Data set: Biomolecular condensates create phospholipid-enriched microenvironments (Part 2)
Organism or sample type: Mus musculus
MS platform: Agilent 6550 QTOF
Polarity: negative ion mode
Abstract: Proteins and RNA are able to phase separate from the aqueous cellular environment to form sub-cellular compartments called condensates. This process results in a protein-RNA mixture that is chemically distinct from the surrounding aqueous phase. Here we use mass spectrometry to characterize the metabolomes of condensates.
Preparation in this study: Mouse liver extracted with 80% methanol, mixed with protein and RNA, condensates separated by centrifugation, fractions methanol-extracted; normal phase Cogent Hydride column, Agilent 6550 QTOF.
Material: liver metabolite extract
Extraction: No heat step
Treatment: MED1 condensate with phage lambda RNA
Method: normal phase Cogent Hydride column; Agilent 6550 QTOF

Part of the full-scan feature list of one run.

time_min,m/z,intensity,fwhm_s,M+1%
1.72,175.024,7.3e4,4,-
1.72,241.073,7.1e4,4,-
1.72,202.998,6.8e4,5,-
1.72,285.001,5.6e4,5,-
1.72,511.183,5.2e4,5,-
1.73,262.069,6.1e5,67,11
1.73,806.375,2.7e5,9,43
1.73,153.869,2.1e5,8,-
1.73,138.985,1.9e5,5,-
1.75,255.233,3.6e5,13,18
1.75,403.066,3.5e5,8,13
1.75,283.264,2.2e5,15,21
1.75,155.866,1.4e5,10,-
1.75,1039.607,7.9e4,17,55
1.75,1065.623,7.1e4,17,57
1.75,374.050,6.9e4,7,-
1.75,789.257,6.3e4,10,-
1.75,281.249,5.9e4,12,-
1.77,99.009,9.2e4,22,-
1.78,303.000,5.4e4,12,-
1.83,59.013,9.5e5,15,2
1.85,155.002,1.4e5,61,-
1.86,621.130,1.2e5,28,23
1.86,165.020,1.1e5,16,-
1.86,605.156,5.6e4,30,25
1.88,405.022,5.4e4,61,37
1.88,254.015,5.1e4,27,-
1.90,242.033,4.9e4,21,-
1.92,194.906,3.6e5,49,-
1.92,302.037,1.6e5,11,15
1.92,191.020,1.6e5,29,10
1.92,129.019,1.2e5,29,-
1.92,195.906,6.3e4,47,-
1.93,130.956,1.4e5,25,-
1.93,147.030,8.0e4,22,-
1.93,132.954,5.5e4,19,-
1.95,87.009,5.3e4,25,-
1.97,370.869,5.4e4,30,30
1.98,208.935,1.8e5,12,-
1.98,210.932,7.2e4,12,-
1.98,312.901,7.0e4,34,-
2.06,181.051,5.4e4,23,-
2.18,340.001,1.0e5,194,-
2.23,144.994,1.2e5,51,-
2.26,279.039,2.7e5,14,12
2.26,336.899,4.9e4,45,-
2.28,315.042,1.2e6,122,11
2.28,243.063,4.2e5,12,11
2.28,381.007,1.5e5,13,26
2.28,68.996,8.5e4,244,-
2.28,487.131,6.6e4,10,-
2.29,242.177,1.3e5,22,17
2.29,306.102,1.1e5,162,-
2.29,293.176,7.6e4,55,-
2.35,157.037,2.7e5,13,7
2.38,103.040,1.7e5,23,-
2.40,136.007,1.2e5,22,-
2.40,298.060,5.1e4,18,-
2.41,124.008,5.1e4,20,-
2.43,217.981,6.2e4,20,-
2.56,151.026,3.5e5,15,-
2.63,154.965,8.3e4,19,-
2.63,246.941,5.9e4,19,-
2.64,293.892,1.4e5,20,-
2.66,232.926,2.3e6,18,-
2.66,292.892,7.3e5,19,-
2.66,310.903,4.1e5,54,-
2.66,292.946,3.6e5,19,16
2.66,233.925,3.4e5,19,-
2.66,234.923,2.6e5,20,-
2.66,311.902,8.9e4,19,-
2.68,145.039,1.5e6,19,2
2.68,172.958,3.2e5,22,12
2.68,123.044,2.4e5,22,-
2.68,294.890,1.1e5,20,-
2.68,154.948,6.6e4,22,-
2.69,145.540,1.5e5,22,-
2.71,190.966,4.9e4,17,-
2.79,175.026,7.8e6,15,6
2.79,351.050,1.4e5,87,-
2.79,87.009,1.0e5,20,-
2.79,139.985,1.0e5,17,-
2.81,115.004,1.0e5,17,-
2.83,274.951,1.6e5,17,18
2.86,256.940,5.5e4,17,-
2.89,272.045,9.7e4,16,-
2.94,273.042,1.2e5,17,-
2.99,89.025,8.3e6,26,3
3.01,187.042,7.2e4,17,-
3.02,43.018,1.9e5,27,-
3.04,288.988,9.0e4,20,27
3.06,270.979,9.4e4,20,-
3.14,144.995,1.0e5,33,-
3.16,369.061,8.8e4,102,-
3.22,317.050,5.2e4,20,-
3.25,264.041,1.5e5,15,-
3.40,165.041,8.6e4,16,-
3.44,402.082,1.9e5,15,15
3.45,109.992,2.1e5,15,-
3.47,232.926,7.5e5,38,-
3.47,233.925,1.2e5,39,-
3.52,283.069,9.9e4,21,-
3.55,234.923,9.4e4,41,-
3.57,145.039,1.2e6,39,-
3.62,135.031,8.7e4,25,-
3.63,167.021,3.7e5,32,9
3.63,459.112,1.0e5,27,-
3.70,619.289,3.4e5,47,30
3.75,599.320,1.1e5,23,31
3.75,535.154,6.7e4,17,-
3.80,241.012,7.9e4,16,-
3.87,267.074,7.2e5,26,13
3.87,144.067,6.0e4,20,-
3.90,103.040,6.2e4,22,-
3.97,269.088,6.9e4,23,-
4.03,61.988,1.5e5,39,-
4.03,242.052,5.4e4,27,-
4.05,215.034,1.2e6,29,8
4.05,278.982,3.2e5,33,18
4.05,313.065,9.0e4,69,-
4.05,367.106,5.1e4,26,-
4.07,179.057,5.7e5,41,8
4.07,329.040,2.3e5,63,13
4.07,298.991,1.6e5,53,19
4.08,119.035,8.1e4,45,-
4.10,113.025,1.5e5,40,-
4.10,359.120,1.4e5,37,-
4.10,161.046,8.7e4,39,-
4.13,235.070,1.5e5,42,-
4.13,143.035,5.8e4,47,-
4.15,101.024,5.3e4,39,-
4.23,289.281,5.7e4,9,-
4.38,196.055,7.3e4,31,-
4.43,195.052,1.1e6,28,-
4.45,144.996,8.9e4,37,-
4.58,117.929,7.2e4,203,-
4.68,135.030,5.7e4,29,-
4.69,116.929,5.6e5,205,-
4.78,393.011,6.1e4,256,-
4.84,310.903,7.8e4,43,-
4.86,391.009,8.4e5,179,22
4.86,232.925,5.2e5,58,-
4.86,194.906,1.9e5,65,-
4.86,292.892,1.4e5,40,-
4.86,233.925,9.1e4,56,-
4.88,292.946,9.0e4,57,-
4.88,158.940,6.8e4,227,-
4.89,94.994,9.9e4,76,-
4.91,234.923,7.1e4,59,-
4.92,187.073,5.1e4,156,-
4.96,309.040,5.2e4,27,-
5.04,145.540,1.9e5,76,-
5.16,125.001,1.9e5,17,-
5.22,166.019,6.0e5,16,-
5.24,286.061,6.0e6,16,8
5.24,573.128,1.4e5,13,23
5.26,578.152,1.1e6,16,20
5.36,158.106,5.2e4,71,-
5.37,145.039,1.8e6,70,-
5.37,123.044,3.0e5,75,-
5.39,115.921,1.7e5,146,-
5.39,130.945,1.1e5,139,-
5.47,100.934,7.0e4,142,-
5.47,289.283,6.1e4,21,-
5.49,132.924,5.0e4,276,-
6.05,170.991,5.7e4,72,-
6.51,152.987,2.4e5,9,-
6.56,289.280,6.7e4,10,-
6.60,138.985,9.9e4,36,-
6.65,124.008,8.4e5,11,-
6.66,416.099,6.3e5,17,16
6.66,791.142,9.0e4,13,-
6.66,916.156,7.0e4,11,-
6.66,249.021,6.1e4,6,-
6.66,666.127,5.2e4,13,-
6.86,152.987,1.2e5,16,-
7.08,537.134,2.3e5,9,19
7.08,245.044,1.1e5,9,-
7.08,305.045,5.8e4,31,-
7.09,135.030,7.2e4,18,-
7.22,405.028,1.3e5,52,-
7.26,112.938,2.2e5,53,-
7.44,286.061,5.7e4,28,-
7.46,578.151,5.3e4,26,-
7.54,335.049,9.0e5,8,11
7.54,315.042,3.2e5,12,11
7.54,117.031,8.4e4,10,-
7.56,161.021,5.8e5,10,6
7.56,73.041,6.3e4,10,-
7.80,291.086,2.4e7,413,-
7.82,247.094,1.5e5,317,-
7.85,292.088,4.9e6,307,17
7.85,273.073,1.1e5,341,-
8.07,606.075,2.9e5,21,21
8.22,621.130,1.5e5,111,23
8.22,164.072,9.6e4,7,-
8.22,605.156,7.2e4,111,-
8.23,565.048,2.3e5,28,19
8.27,333.054,1.2e5,6,-
8.32,180.067,9.3e4,8,-
8.35,369.061,1.8e5,62,-
8.37,351.050,2.3e5,64,17
8.42,572.080,2.6e5,16,20
8.42,123.044,5.5e4,47,-
8.43,145.039,2.5e5,50,-
8.45,160.026,1.4e6,8,7
8.45,116.036,9.2e4,8,-
8.48,333.040,6.8e4,40,-
8.50,174.041,4.3e5,10,7
8.52,335.048,3.1e5,55,-
8.53,348.088,3.9e5,6,16
8.55,171.067,2.0e5,11,-
8.58,664.117,9.9e4,16,27
8.60,133.015,3.0e6,7,4
8.60,130.088,2.7e5,7,-
8.60,115.004,1.4e5,8,-
8.61,236.989,9.7e4,8,-
8.61,329.039,9.1e4,41,-
8.68,147.030,4.8e5,7,-
8.68,88.988,1.7e5,19,-
8.68,129.019,5.7e4,7,-
8.78,73.029,6.2e4,10,-
8.80,117.020,1.2e6,10,5
8.80,272.089,4.8e5,12,-
8.80,273.085,7.5e4,7,-
8.83,190.037,1.4e6,11,7
8.83,172.026,6.0e4,12,-
8.86,176.057,3.1e5,11,-
8.88,547.820,1.9e5,11,62
8.88,868.605,7.4e4,10,46
8.88,549.834,6.2e4,12,56
8.90,864.576,2.4e5,9,51
8.91,115.921,1.9e5,129,-
8.91,231.063,1.0e5,7,-
8.91,132.924,5.6e4,132,-
8.93,100.934,7.3e4,131,-
8.93,273.075,5.8e4,11,-
8.95,840.576,2.4e5,9,50
8.95,468.129,7.7e4,6,-
8.96,535.819,1.7e5,10,61
8.96,838.560,6.2e4,9,49
8.98,130.945,1.1e5,130,-
8.99,307.115,7.1e4,6,-
9.01,536.826,8.0e4,11,57
9.04,842.589,1.0e5,12,47
9.04,844.606,9.4e4,9,46
9.04,537.834,6.9e4,9,51
9.08,340.046,1.5e5,16,15
9.09,262.069,1.3e7,14,9
9.09,218.079,5.8e5,14,9
9.09,322.035,1.4e5,15,-
9.09,187.073,1.1e5,14,-
9.09,525.143,6.0e4,10,-
9.11,361.994,2.1e5,13,24
9.11,509.312,7.9e4,8,55
9.13,816.576,3.8e5,9,47
9.13,523.820,1.5e5,11,62
9.14,188.057,1.4e6,7,8
9.18,360.036,1.5e6,15,11
9.19,629.134,5.2e4,16,26
9.19,438.013,5.0e4,20,26
9.24,132.031,4.4e5,11,5
9.24,558.064,1.2e5,30,21
9.26,391.049,7.8e4,28,16
9.26,203.068,6.0e4,10,-
9.29,389.052,1.1e6,25,-
9.29,116.072,2.0e5,8,6
9.31,376.103,1.1e5,7,13
9.33,98.957,1.1e5,34,-
9.34,390.054,1.4e5,26,-
9.34,270.926,6.0e4,30,-
9.36,96.960,2.5e6,34,-
9.36,352.997,4.1e5,10,14
9.36,356.994,1.5e5,10,15
9.39,468.130,2.3e5,11,20
9.43,174.938,2.2e6,30,-
9.43,252.915,2.4e5,29,-
9.43,175.938,1.3e5,29,-
9.43,816.139,5.3e4,8,35
9.44,176.935,1.8e5,31,-
9.46,695.014,8.7e4,11,36
9.47,347.004,1.6e6,15,14
9.47,172.999,2.3e5,16,12
9.47,639.093,1.3e5,12,27
9.49,350.999,1.0e5,16,-
9.49,173.997,9.9e4,17,16
9.51,384.960,7.0e4,17,13
9.54,194.906,1.6e5,89,-
9.57,155.002,2.4e5,134,-
9.59,335.048,5.9e5,27,12
9.59,172.958,2.4e5,55,-
9.59,343.996,2.2e5,25,17
9.59,233.925,1.2e5,38,-
9.59,234.923,1.0e5,40,-
9.59,369.061,7.6e4,32,21
9.59,558.924,7.4e4,13,24
9.59,294.890,6.8e4,15,-
9.61,59.014,1.9e6,185,-
9.61,315.042,8.5e5,26,12
9.61,232.925,7.5e5,37,-
9.61,292.892,3.9e5,16,-
9.61,340.001,3.1e5,20,24
9.61,310.903,2.9e5,16,-
9.61,292.946,1.5e5,36,17
9.61,246.941,1.5e5,39,-
9.61,351.050,1.0e5,32,-
9.61,293.892,8.4e4,15,-
9.61,336.899,7.2e4,12,24
9.61,311.902,5.7e4,33,-
9.61,312.900,5.0e4,16,-
9.62,116.928,1.5e5,81,-
9.62,370.869,8.8e4,11,27
9.64,118.051,1.5e5,6,-
9.67,351.999,5.6e4,20,-
9.69,403.067,4.4e5,7,15
9.72,405.025,2.4e5,13,-
9.72,289.116,2.1e5,10,15
9.74,305.101,1.8e7,14,-
9.74,273.074,2.2e5,16,11
9.74,383.077,1.7e5,12,20
9.74,611.205,8.3e4,8,26
9.74,654.087,6.8e4,16,31
9.77,307.101,5.5e5,13,-
9.79,306.080,7.7e6,8,12
9.79,613.160,1.5e5,7,25
9.79,272.089,8.5e4,10,-
9.80,404.045,9.1e4,11,-
9.80,320.109,7.7e4,10,-
9.86,261.074,2.1e6,12,-
9.87,191.020,1.7e6,7,6
9.87,111.009,7.7e4,8,-
9.90,203.067,5.1e4,10,-
9.94,146.046,7.3e5,8,6
9.95,389.052,3.9e5,8,13
9.97,351.051,2.3e5,9,18
9.97,391.010,2.1e5,9,23
9.97,145.039,1.8e5,9,-
9.97,369.061,1.6e5,10,19
10.05,388.067,3.0e5,13,-
10.07,390.026,2.9e5,11,-
10.07,368.077,1.3e5,12,-
10.07,619.162,5.8e4,8,-
10.09,290.102,2.1e7,11,-
10.09,581.206,3.5e5,8,25
10.09,246.110,1.3e5,10,-
10.10,350.066,5.8e4,12,-
10.12,338.066,6.6e4,9,-
10.15,215.068,4.9e5,7,10
10.15,88.040,3.3e5,7,-
10.17,343.021,1.2e5,7,-
10.19,635.112,1.2e5,8,-
10.20,344.006,4.2e5,7,14
10.22,307.079,2.6e5,6,-
10.23,391.010,3.0e5,10,22
10.23,389.051,3.0e5,10,-
10.23,351.050,2.3e5,12,17
10.23,369.061,1.6e5,12,16
10.23,636.098,1.5e5,8,24
10.23,391.053,9.0e4,7,-
10.23,333.039,7.8e4,13,-
10.25,433.012,5.1e4,6,-
10.29,621.130,5.1e4,8,-
10.40,605.145,6.9e5,6,36
10.40,313.054,4.3e5,5,26
10.43,289.284,1.0e5,9,-
10.45,145.061,6.2e4,10,-
10.55,954.192,1.5e5,8,39
10.57,615.119,1.5e5,10,23
10.57,323.029,8.0e4,9,-
10.57,662.101,7.5e4,8,-
10.57,540.054,5.5e4,7,-
10.57,404.705,5.3e4,7,-
10.58,428.705,4.9e4,6,-
10.62,391.009,2.6e5,13,21
10.62,262.069,6.1e4,12,-
10.62,130.944,5.1e4,11,-
10.63,115.921,8.2e4,13,-
10.63,416.705,7.6e4,8,-
10.63,602.346,7.2e4,8,-
10.63,172.958,5.4e4,13,-
10.65,406.721,1.8e5,8,42
10.65,582.378,1.7e5,8,32
10.66,814.447,7.7e4,9,-
10.68,1106.537,5.7e4,8,-
10.68,580.362,4.9e4,5,-
10.70,405.713,5.6e4,8,-
10.80,554.347,5.9e4,8,-
10.81,392.705,9.3e4,10,42
10.81,786.416,8.9e4,9,-
10.83,1078.507,1.3e5,9,49
11.00,293.089,1.4e6,76,9
11.05,145.039,2.9e5,14,-
11.05,247.094,2.8e5,76,12
11.05,123.044,6.8e4,17,-
11.05,289.593,6.5e4,5,-
11.06,291.087,2.5e7,103,32
11.10,913.212,3.1e5,6,36
11.10,621.122,2.5e5,9,23
11.10,164.012,7.8e4,6,-
11.11,329.031,1.4e5,16,-
